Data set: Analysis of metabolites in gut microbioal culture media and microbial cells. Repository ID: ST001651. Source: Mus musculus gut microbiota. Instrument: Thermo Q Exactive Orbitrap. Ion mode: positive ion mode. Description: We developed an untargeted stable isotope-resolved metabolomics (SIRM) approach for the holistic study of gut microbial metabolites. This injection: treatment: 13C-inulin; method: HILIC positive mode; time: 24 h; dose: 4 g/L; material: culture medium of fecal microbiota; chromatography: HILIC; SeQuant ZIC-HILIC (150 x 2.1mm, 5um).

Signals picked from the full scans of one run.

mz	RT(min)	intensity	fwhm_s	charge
104.075	8.01	6.4e5	16	-
305.080	8.01	6.3e5	17	-
277.085	8.04	4.2e6	13	-
199.110	8.04	3.7e6	13	-
320.090	8.04	2.9e6	11	-
120.066	8.04	2.1e6	16	-
320.127	8.04	1.7e6	11	-
143.081	8.04	1.5e6	16	-
438.093	8.04	1.4e6	11	-
152.991	8.04	1.1e6	11	-
129.102	8.04	1.0e6	26	-
414.234	8.04	9.8e5	16	-
195.042	8.04	8.3e5	13	-
239.102	8.06	5.0e6	10	1
103.051	8.06	3.9e6	11	-
184.060	8.06	3.9e6	11	-
442.239	8.06	2.9e6	11	-
289.103	8.06	2.8e6	13	-
228.032	8.06	2.4e6	10	-
163.082	8.06	1.6e6	11	-
253.084	8.06	1.6e6	10	-
364.116	8.06	1.4e6	13	-
252.081	8.06	1.4e6	9	-
286.103	8.06	1.3e6	20	-
332.192	8.06	1.3e6	11	-
293.113	8.06	1.3e6	20	-
394.171	8.06	7.5e5	20	-
403.128	8.06	7.4e5	7	-
737.392	8.06	6.8e5	11	-
182.131	8.08	5.4e6	26	-
220.101	8.08	5.1e6	10	-
231.091	8.08	3.4e6	16	-
70.066	8.08	2.6e6	23	-
244.092	8.08	2.3e6	19	-
153.139	8.08	2.1e6	21	-
286.114	8.08	2.1e6	19	-
179.048	8.08	1.9e6	33	-
270.165	8.08	1.9e6	20	-
234.079	8.08	1.9e6	29	-
131.109	8.08	1.8e6	26	-
181.128	8.08	1.7e6	26	-
283.160	8.08	1.5e6	11	-
196.118	8.08	1.4e6	11	-
284.144	8.08	1.0e6	10	-
251.114	8.08	1.0e6	13	-
219.098	8.08	1.0e6	10	-
240.099	8.08	9.4e5	13	-
292.095	8.08	8.6e5	23	-
337.150	8.08	7.0e5	14	-
400.211	8.08	6.7e5	17	-
232.037	8.08	6.3e5	10	-
198.107	8.08	6.3e5	13	-
180.124	8.11	5.4e6	27	-
254.088	8.11	4.7e6	11	1
256.058	8.11	4.2e6	11	1
344.181	8.11	3.5e6	14	1
114.083	8.11	3.1e6	26	-
236.086	8.11	2.7e6	13	-
171.113	8.11	2.6e6	111	-
284.135	8.11	2.5e6	13	-
238.092	8.11	2.5e6	14	-
151.123	8.11	1.9e6	26	-
239.096	8.11	1.7e6	9	-
237.089	8.11	1.7e6	9	-
272.052	8.11	1.1e6	14	-
234.097	8.11	1.0e6	11	-
325.150	8.11	8.9e5	20	-
297.057	8.11	8.1e5	13	-
403.182	8.11	7.1e5	21	-
291.148	8.11	7.1e5	16	-
227.124	8.11	6.5e5	9	-
346.106	8.13	1.7e6	13	-
299.063	8.13	1.4e6	14	-
334.106	8.13	1.4e6	16	-
319.095	8.13	8.7e5	10	-
522.230	8.13	8.0e5	19	-
695.333	8.13	7.5e5	7	-
355.072	8.13	7.4e5	11	-
302.080	8.13	6.5e5	6	-
348.176	8.16	2.1e6	13	-
301.139	8.16	9.7e5	17	-
333.990	8.16	8.6e5	21	-
358.160	8.16	8.5e5	11	-
303.146	8.16	7.4e5	7	-
118.077	8.16	7.2e5	13	-
533.292	8.16	6.6e5	10	-
313.102	8.18	4.5e6	14	-
250.084	8.20	3.1e6	13	1
252.091	8.20	1.9e6	14	-
146.054	8.20	1.3e6	14	-
263.046	8.20	1.3e6	10	-
309.067	8.20	1.1e6	9	-
272.008	8.20	7.8e5	9	-
316.188	8.20	7.6e5	29	-
75.013	8.20	7.5e5	6	-
314.217	8.20	6.5e5	34	-
89.108	8.23	4.7e6	21	-
70.066	8.23	2.5e6	10	-
276.119	8.23	1.5e6	7	-
262.004	8.23	1.4e6	13	-
